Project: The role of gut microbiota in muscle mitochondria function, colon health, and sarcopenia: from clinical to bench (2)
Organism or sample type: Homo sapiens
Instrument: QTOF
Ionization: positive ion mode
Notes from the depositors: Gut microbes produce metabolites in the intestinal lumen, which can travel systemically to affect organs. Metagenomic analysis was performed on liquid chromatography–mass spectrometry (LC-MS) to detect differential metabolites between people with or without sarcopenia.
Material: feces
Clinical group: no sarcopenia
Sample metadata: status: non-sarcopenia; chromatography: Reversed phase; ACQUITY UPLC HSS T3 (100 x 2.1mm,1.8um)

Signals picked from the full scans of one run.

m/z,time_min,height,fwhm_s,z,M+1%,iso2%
360.955,0.68,2.4e3,3,1,15,20
268.998,0.68,2.1e3,2,-,-,-
186.995,0.68,1.5e3,2,-,-,-
284.972,0.69,7.7e3,3,-,-,-
202.969,0.69,2.0e3,3,-,-,-
139.915,0.69,1.9e3,2,-,-,-
366.975,0.69,1.5e3,3,-,-,-
120.966,0.69,1.4e3,3,-,-,-
300.946,0.70,1.1e4,3,1,6,9
382.949,0.70,3.2e3,3,-,-,-
464.951,0.70,2.6e3,3,-,-,-
223.024,0.70,1.8e3,4,-,-,-
136.940,0.71,2.6e4,3,-,-,-
316.920,0.71,1.0e4,3,1,5,17
218.943,0.71,7.2e3,3,-,-,-
398.923,0.71,4.8e3,3,-,-,-
480.925,0.71,4.0e3,3,-,-,-
496.899,0.71,3.7e3,2,-,-,-
578.902,0.71,3.2e3,2,-,-,-
138.939,0.71,3.0e3,3,-,-,-
562.928,0.71,2.9e3,3,-,-,-
376.929,0.71,2.6e3,4,1,23,39
414.897,0.71,2.4e3,2,-,-,-
660.903,0.71,1.5e3,2,-,-,-
146.165,0.71,3.7e3,2,-,-,-
234.917,0.71,3.3e3,3,-,-,-
332.893,0.71,2.6e3,3,-,-,-
250.095,0.71,1.9e3,5,-,-,-
594.875,0.71,1.8e3,2,-,-,-
512.873,0.71,1.4e3,2,-,-,-
296.066,0.74,3.4e3,2,-,-,-
188.176,0.76,7.9e3,2,1,8,-
203.087,0.80,3.1e4,3,-,-,-
228.099,0.80,1.7e3,2,-,-,-
104.108,0.81,1.2e5,3,1,4,-
279.999,0.81,5.9e3,2,-,-,-
187.113,0.81,4.1e3,2,-,-,-
170.033,0.81,2.2e3,2,-,-,-
188.176,0.81,1.1e4,2,-,-,-
264.024,0.81,3.7e3,2,-,-,-
